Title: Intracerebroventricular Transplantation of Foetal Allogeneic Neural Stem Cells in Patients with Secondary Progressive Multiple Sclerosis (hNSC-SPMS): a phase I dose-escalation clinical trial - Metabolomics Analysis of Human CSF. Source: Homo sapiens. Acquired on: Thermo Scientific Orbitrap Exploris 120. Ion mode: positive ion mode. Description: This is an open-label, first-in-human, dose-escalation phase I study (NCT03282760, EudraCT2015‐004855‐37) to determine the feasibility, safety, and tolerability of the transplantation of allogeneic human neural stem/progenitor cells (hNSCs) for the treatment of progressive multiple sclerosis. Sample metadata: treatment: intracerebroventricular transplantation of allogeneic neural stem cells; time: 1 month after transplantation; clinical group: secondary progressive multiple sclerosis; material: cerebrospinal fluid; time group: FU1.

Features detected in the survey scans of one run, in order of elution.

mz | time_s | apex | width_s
68.993 | 1 | 2.8e5 | 1
138.980 | 2 | 5.4e4 | 6
119.029 | 2 | 5.3e4 | 1
181.988 | 3 | 9.2e4 | 12
456.168 | 3 | 7.2e4 | 7
129.979 | 3 | 6.0e4 | 4
68.993 | 3 | 6.2e5 | 5
448.291 | 3 | 2.3e5 | 8
304.892 | 3 | 1.1e5 | 6
101.012 | 3 | 1.1e5 | 3
110.519 | 3 | 9.0e4 | 4
86.006 | 3 | 8.7e4 | 5
235.960 | 3 | 6.9e4 | 5
158.972 | 3 | 5.4e4 | 7
200.996 | 3 | 5.1e4 | 7
145.954 | 3 | 4.8e4 | 8
113.030 | 3 | 4.6e4 | 7
193.989 | 3 | 4.4e4 | 4
99.013 | 3 | 5.8e5 | 5
126.972 | 3 | 3.2e5 | 3
180.990 | 3 | 2.9e5 | 5
139.963 | 3 | 2.9e5 | 5
90.007 | 3 | 2.7e5 | 7
108.015 | 3 | 1.3e5 | 7
200.000 | 3 | 1.3e5 | 5
105.016 | 3 | 1.3e5 | 5
170.488 | 3 | 8.6e4 | 5
178.975 | 3 | 7.0e4 | 6
172.006 | 3 | 7.0e4 | 4
149.988 | 3 | 6.5e4 | 5
296.038 | 3 | 6.3e4 | 6
112.520 | 3 | 6.2e4 | 2
89.011 | 3 | 5.4e4 | 8
333.047 | 3 | 4.8e4 | 5
277.860 | 3 | 4.7e4 | 3
583.208 | 3 | 4.6e4 | 10
286.892 | 3 | 4.2e4 | 5
191.962 | 3 | 4.1e4 | 9
290.887 | 3 | 3.8e4 | 6
78.500 | 3 | 3.8e4 | 3
287.889 | 3 | 4.3e5 | 4
111.969 | 3 | 2.4e5 | 6
154.967 | 3 | 2.1e5 | 7
138.480 | 3 | 1.5e5 | 5
178.991 | 3 | 1.2e5 | 10
142.959 | 3 | 1.2e5 | 5
114.964 | 3 | 8.9e4 | 5
119.029 | 3 | 8.6e4 | 2
249.957 | 3 | 7.0e4 | 4
476.322 | 3 | 6.8e4 | 4
125.964 | 3 | 4.8e4 | 6
116.053 | 3 | 4.8e4 | 33
247.943 | 3 | 4.6e4 | 7
259.029 | 3 | 4.3e4 | 6
172.956 | 4 | 3.6e5 | 9
160.964 | 4 | 1.5e5 | 5
90.005 | 4 | 1.3e5 | 4
140.962 | 4 | 1.2e5 | 11
116.524 | 4 | 1.1e5 | 5
152.995 | 4 | 8.4e4 | 6
318.887 | 4 | 6.7e4 | 5
264.873 | 4 | 5.1e4 | 4
119.517 | 4 | 4.5e4 | 3
196.994 | 4 | 4.2e4 | 9
119.014 | 4 | 3.8e4 | 6
112.528 | 4 | 4.4e5 | 6
102.128 | 4 | 2.9e5 | 10
201.991 | 4 | 1.4e5 | 5
107.020 | 4 | 1.2e5 | 7
143.959 | 4 | 1.2e5 | 4
183.986 | 4 | 1.2e5 | 5
328.915 | 4 | 1.0e5 | 4
508.189 | 4 | 8.1e4 | 6
98.016 | 4 | 7.9e4 | 4
117.530 | 4 | 6.9e4 | 4
285.894 | 4 | 5.4e4 | 5
87.505 | 4 | 5.0e4 | 5
239.995 | 4 | 4.8e4 | 7
295.871 | 4 | 4.3e4 | 5
306.895 | 4 | 4.1e4 | 3
96.011 | 4 | 3.9e4 | 4
98.014 | 4 | 6.2e5 | 18
305.899 | 4 | 1.4e5 | 4
157.974 | 4 | 1.1e5 | 5
449.294 | 4 | 6.3e4 | 5
101.020 | 4 | 4.0e4 | 4
100.932 | 4 | 4.0e4 | 6
125.530 | 4 | 3.9e4 | 7
110.522 | 5 | 5.2e5 | 5
167.999 | 5 | 2.3e5 | 7
77.001 | 5 | 6.7e4 | 4
109.023 | 5 | 3.1e5 | 7
188.000 | 5 | 1.2e5 | 6
234.132 | 5 | 6.8e4 | 4
181.996 | 5 | 6.2e4 | 7
177.980 | 5 | 4.0e4 | 7
200.972 | 5 | 3.6e5 | 34
115.964 | 5 | 2.2e5 | 30
582.208 | 5 | 1.1e5 | 8
182.962 | 5 | 8.3e4 | 18
119.029 | 5 | 6.7e4 | 1
300.055 | 5 | 4.2e4 | 9
197.985 | 5 | 3.9e4 | 7
179.493 | 6 | 4.2e4 | 6
101.012 | 6 | 9.3e4 | 2
112.520 | 6 | 7.3e4 | 2
69.070 | 6 | 3.8e4 | 29
119.029 | 7 | 4.5e4 | 9
111.044 | 7 | 3.7e4 | 26
83.039 | 7 | 3.7e4 | 2
101.012 | 8 | 7.9e4 | 5
91.028 | 10 | 6.2e4 | 29
83.039 | 10 | 4.5e4 | 22
284.295 | 10 | 3.8e4 | 8
101.012 | 12 | 8.3e4 | 2
120.027 | 12 | 4.1e4 | 5
112.520 | 12 | 6.6e4 | 3
73.065 | 13 | 3.7e4 | 16
99.014 | 13 | 4.4e5 | 9
112.520 | 14 | 5.0e4 | 2
79.997 | 15 | 3.8e4 | 27
466.817 | 15 | 4.3e4 | 29
114.526 | 17 | 3.8e4 | 4
485.812 | 17 | 1.1e5 | 28
283.370 | 18 | 5.6e4 | 7
110.522 | 18 | 1.2e5 | 4
101.011 | 18 | 8.7e4 | 6
112.520 | 18 | 6.0e4 | 4
90.507 | 19 | 6.9e5 | 18
255.376 | 19 | 1.2e5 | 26
259.402 | 19 | 5.7e4 | 21
232.980 | 21 | 3.7e4 | 26
149.956 | 22 | 3.0e5 | 24
261.891 | 22 | 5.8e4 | 14
303.884 | 23 | 2.3e5 | 25
99.014 | 23 | 3.0e5 | 2
266.884 | 24 | 1.2e5 | 26
106.520 | 24 | 4.8e4 | 14
275.889 | 24 | 1.5e5 | 24
120.027 | 24 | 4.0e4 | 6
127.039 | 24 | 4.3e5 | 29
204.967 | 24 | 1.3e5 | 24
163.940 | 25 | 4.8e4 | 24
169.998 | 25 | 4.4e4 | 18
148.958 | 25 | 4.3e4 | 22
264.381 | 25 | 4.5e4 | 19
90.009 | 25 | 1.3e5 | 5
291.378 | 25 | 5.5e4 | 19
254.949 | 25 | 4.9e4 | 18
246.370 | 26 | 4.0e4 | 21
365.194 | 26 | 3.8e4 | 32
292.376 | 27 | 1.7e5 | 25
110.522 | 27 | 7.8e4 | 4
114.972 | 27 | 2.3e5 | 25
284.911 | 27 | 4.2e4 | 25
273.892 | 27 | 3.7e4 | 19
171.993 | 27 | 5.7e5 | 26
130.967 | 27 | 4.3e5 | 26
112.520 | 27 | 6.0e4 | 11
265.886 | 27 | 3.7e4 | 22
186.993 | 27 | 6.9e4 | 21
99.014 | 28 | 2.8e5 | 8
217.003 | 28 | 4.5e4 | 21
236.939 | 29 | 8.7e4 | 23
134.973 | 29 | 4.1e4 | 28
110.522 | 30 | 7.9e4 | 6
148.977 | 30 | 4.4e5 | 25
117.935 | 30 | 4.1e4 | 19
187.960 | 30 | 5.8e4 | 21
156.966 | 30 | 2.3e5 | 25
90.008 | 30 | 1.1e5 | 3
112.520 | 31 | 5.0e4 | 5
252.886 | 33 | 5.3e4 | 9
159.962 | 33 | 8.6e4 | 22
258.887 | 33 | 5.7e4 | 22
90.009 | 33 | 1.1e5 | 2
101.012 | 34 | 7.1e4 | 4
177.967 | 34 | 5.7e4 | 21
199.988 | 34 | 3.9e5 | 25
174.977 | 34 | 5.0e4 | 18
280.063 | 35 | 3.9e5 | 2
218.157 | 35 | 3.3e5 | 2
233.618 | 35 | 2.7e5 | 2
104.542 | 35 | 1.5e5 | 1
318.071 | 35 | 1.5e5 | 2
90.028 | 35 | 7.6e4 | 2
167.013 | 36 | 6.7e5 | 2
103.053 | 36 | 5.5e5 | 2
239.967 | 36 | 5.1e5 | 2
110.542 | 36 | 2.6e5 | 2
317.072 | 36 | 2.6e5 | 3
103.543 | 36 | 2.6e5 | 2
102.055 | 36 | 2.0e5 | 3
98.035 | 36 | 1.9e5 | 2
80.532 | 36 | 1.8e5 | 2
281.062 | 36 | 1.5e5 | 2
219.984 | 36 | 1.5e5 | 2
76.039 | 36 | 1.5e5 | 2
216.951 | 36 | 1.4e5 | 2
87.534 | 36 | 1.4e5 | 2
195.061 | 36 | 1.3e5 | 2
182.962 | 36 | 1.3e5 | 1
206.044 | 36 | 1.2e5 | 2
286.019 | 36 | 1.1e5 | 2
97.992 | 36 | 1.0e5 | 1
299.964 | 36 | 9.7e4 | 2
127.003 | 36 | 9.0e4 | 2
303.027 | 36 | 8.1e4 | 2
226.987 | 36 | 7.1e4 | 2
71.531 | 36 | 6.3e5 | 2
143.997 | 36 | 4.7e5 | 2
99.531 | 36 | 4.7e5 | 2
91.028 | 36 | 3.4e5 | 2
97.053 | 36 | 3.2e5 | 2
97.054 | 36 | 3.1e5 | 2
75.032 | 36 | 2.9e5 | 2
93.039 | 36 | 2.8e5 | 2
257.977 | 36 | 2.6e5 | 2
220.981 | 36 | 2.0e5 | 2
90.045 | 36 | 2.0e5 | 2
92.522 | 36 | 1.6e5 | 2
129.018 | 36 | 1.5e5 | 2
92.541 | 36 | 1.2e5 | 2
221.618 | 36 | 1.2e5 | 2
90.047 | 36 | 1.1e5 | 2
467.801 | 36 | 1.0e5 | 30
99.034 | 36 | 9.0e4 | 2
611.168 | 36 | 8.1e4 | 2
245.947 | 36 | 8.1e4 | 2
399.259 | 36 | 7.2e4 | 1
170.041 | 36 | 7.0e5 | 2
261.005 | 36 | 5.3e5 | 2
168.051 | 36 | 5.2e5 | 2
284.021 | 36 | 4.2e5 | 2
147.025 | 36 | 3.8e5 | 2
103.548 | 36 | 2.8e5 | 2
242.995 | 36 | 2.7e5 | 2
84.034 | 36 | 2.2e5 | 1
284.080 | 36 | 2.1e5 | 2
92.540 | 36 | 2.0e5 | 2
119.014 | 36 | 2.0e5 | 2
206.649 | 36 | 1.9e5 | 2
128.520 | 36 | 1.9e5 | 2
84.960 | 36 | 1.9e5 | 2
134.045 | 36 | 1.9e5 | 2
423.955 | 36 | 1.8e5 | 2
425.952 | 36 | 1.6e5 | 2
164.067 | 36 | 1.4e5 | 2
142.035 | 36 | 1.4e5 | 2
143.048 | 36 | 1.3e5 | 3
260.010 | 36 | 1.3e5 | 2
282.031 | 36 | 1.2e5 | 2
385.875 | 36 | 1.1e5 | 2
107.040 | 36 | 1.1e5 | 2
72.529 | 36 | 9.4e4 | 2
69.032 | 36 | 9.3e4 | 2
112.056 | 36 | 9.1e4 | 2
249.926 | 36 | 8.8e4 | 2
85.545 | 36 | 8.7e4 | 2
79.516 | 36 | 8.0e4 | 2
201.974 | 36 | 7.4e4 | 2
177.051 | 36 | 7.3e4 | 2
745.155 | 36 | 7.1e4 | 2
192.062 | 36 | 6.6e4 | 2
257.940 | 36 | 6.4e4 | 2
237.021 | 36 | 6.0e4 | 2
124.041 | 36 | 7.1e5 | 2
139.527 | 36 | 6.0e5 | 2
218.984 | 36 | 6.0e5 | 2
95.546 | 36 | 3.8e5 | 2
82.039 | 36 | 3.4e5 | 2
118.035 | 36 | 3.3e5 | 2
97.552 | 36 | 3.2e5 | 2
84.045 | 36 | 2.9e5 | 3
156.014 | 36 | 2.6e5 | 2
130.522 | 36 | 2.5e5 | 1
156.051 | 36 | 2.5e5 | 2
255.939 | 36 | 2.4e5 | 2
243.054 | 36 | 2.3e5 | 2
242.623 | 36 | 2.2e5 | 2
250.961 | 36 | 2.0e5 | 2
129.015 | 36 | 1.9e5 | 2
114.972 | 36 | 1.9e5 | 2
109.561 | 36 | 1.9e5 | 2
140.526 | 36 | 1.8e5 | 2
103.561 | 36 | 1.7e5 | 2
148.027 | 36 | 1.6e5 | 2
172.045 | 36 | 1.6e5 | 2
86.993 | 36 | 1.5e5 | 2
273.950 | 36 | 1.3e5 | 2
122.537 | 36 | 1.3e5 | 2
161.030 | 36 | 1.3e5 | 2
136.008 | 36 | 1.3e5 | 2
286.026 | 36 | 1.2e5 | 2
104.053 | 36 | 1.2e5 | 2
231.035 | 36 | 1.2e5 | 2
184.961 | 36 | 1.2e5 | 2
270.031 | 36 | 1.1e5 | 2
232.173 | 36 | 1.1e5 | 2
239.016 | 36 | 1.1e5 | 2
402.936 | 36 | 1.0e5 | 1
354.082 | 36 | 1.0e5 | 2
537.661 | 36 | 1.0e5 | 1
202.971 | 36 | 9.9e4 | 2
174.025 | 36 | 9.8e4 | 2
218.658 | 36 | 9.6e4 | 2
114.558 | 36 | 9.5e4 | 1
104.034 | 36 | 9.5e4 | 1
149.597 | 36 | 9.4e4 | 2
95.543 | 36 | 8.7e4 | 2
276.948 | 36 | 8.4e4 | 2
184.045 | 36 | 8.3e4 | 2
235.206 | 36 | 6.4e4 | 2
274.939 | 36 | 6.2e4 | 2
227.983 | 36 | 5.8e4 | 23
244.947 | 37 | 5.8e5 | 2
103.054 | 37 | 4.6e5 | 2
80.034 | 37 | 1.9e5 | 2
103.051 | 37 | 1.9e5 | 2
245.995 | 37 | 1.9e5 | 2
140.028 | 37 | 1.8e5 | 2
165.051 | 37 | 1.8e5 | 2
88.023 | 37 | 1.8e5 | 2
400.939 | 37 | 1.7e5 | 2
424.956 | 37 | 1.6e5 | 2
114.074 | 37 | 1.5e5 | 3
103.039 | 37 | 1.5e5 | 3
78.037 | 37 | 1.5e5 | 1
284.581 | 37 | 1.3e5 | 2
269.011 | 37 | 1.1e5 | 2
246.945 | 37 | 1.0e5 | 2
355.980 | 37 | 9.9e4 | 1
340.917 | 37 | 9.9e4 | 2
140.056 | 37 | 8.9e4 | 2
130.086 | 37 | 3.4e5 | 2
286.958 | 37 | 3.3e5 | 2
133.097 | 37 | 2.3e5 | 3
227.944 | 37 | 1.7e5 | 2
101.096 | 37 | 1.5e5 | 3
337.970 | 37 | 1.4e5 | 2
317.573 | 37 | 1.3e5 | 2
116.071 | 37 | 1.0e5 | 3
99.044 | 37 | 7.3e4 | 3
156.077 | 37 | 4.6e5 | 3
309.975 | 37 | 2.6e5 | 2
311.972 | 37 | 1.1e5 | 2
310.975 | 37 | 9.9e4 | 1
304.969 | 37 | 9.8e4 | 2
291.976 | 37 | 5.3e5 | 1
250.950 | 37 | 3.8e5 | 1
404.923 | 37 | 3.7e5 | 1
472.910 | 37 | 3.5e5 | 1
293.974 | 37 | 1.4e5 | 1
92.541 | 37 | 1.1e5 | 2
290.942 | 37 | 1.1e5 | 1
266.928 | 37 | 9.8e4 | 1
237.070 | 37 | 9.3e4 | 1
174.029 | 37 | 7.6e4 | 1
140.068 | 38 | 6.7e5 | 2
727.864 | 38 | 2.6e5 | 2
177.996 | 38 | 2.5e5 | 2
426.917 | 38 | 2.2e5 | 1
334.915 | 38 | 1.6e5 | 1
864.836 | 38 | 1.6e5 | 1
358.930 | 38 | 1.4e5 | 1
538.877 | 38 | 1.4e5 | 1
806.849 | 38 | 1.1e5 | 2
156.042 | 38 | 1.0e5 | 2
841.843 | 38 | 9.9e4 | 1
304.894 | 38 | 9.3e4 | 1
714.863 | 38 | 4.8e5 | 2
782.851 | 38 | 4.1e5 | 2
918.825 | 38 | 3.2e5 | 2
646.876 | 38 | 2.5e5 | 1
795.851 | 38 | 2.3e5 | 1
470.890 | 38 | 1.9e5 | 1
681.370 | 38 | 1.8e5 | 2
885.333 | 38 | 1.7e5 | 1
152.947 | 38 | 1.7e5 | 2
606.864 | 38 | 1.2e5 | 1
738.860 | 38 | 1.0e5 | 2
674.851 | 38 | 9.5e4 | 1
356.910 | 38 | 3.5e5 | 2
850.838 | 38 | 3.3e5 | 2
146.165 | 38 | 2.5e5 | 3
756.845 | 38 | 2.3e5 | 1
749.358 | 38 | 2.1e5 | 2
631.867 | 38 | 2.0e5 | 1
817.345 | 38 | 2.0e5 | 1
402.903 | 38 | 1.4e5 | 1
722.852 | 38 | 1.4e5 | 1
193.131 | 38 | 1.3e5 | 2
575.106 | 38 | 1.2e5 | 4
313.036 | 38 | 8.4e4 | 1
862.336 | 39 | 5.6e5 | 1
658.374 | 39 | 4.9e5 | 1
185.042 | 39 | 4.1e5 | 4
365.193 | 39 | 4.0e5 | 4
161.128 | 39 | 3.9e5 | 3
492.884 | 39 | 3.8e5 | 2
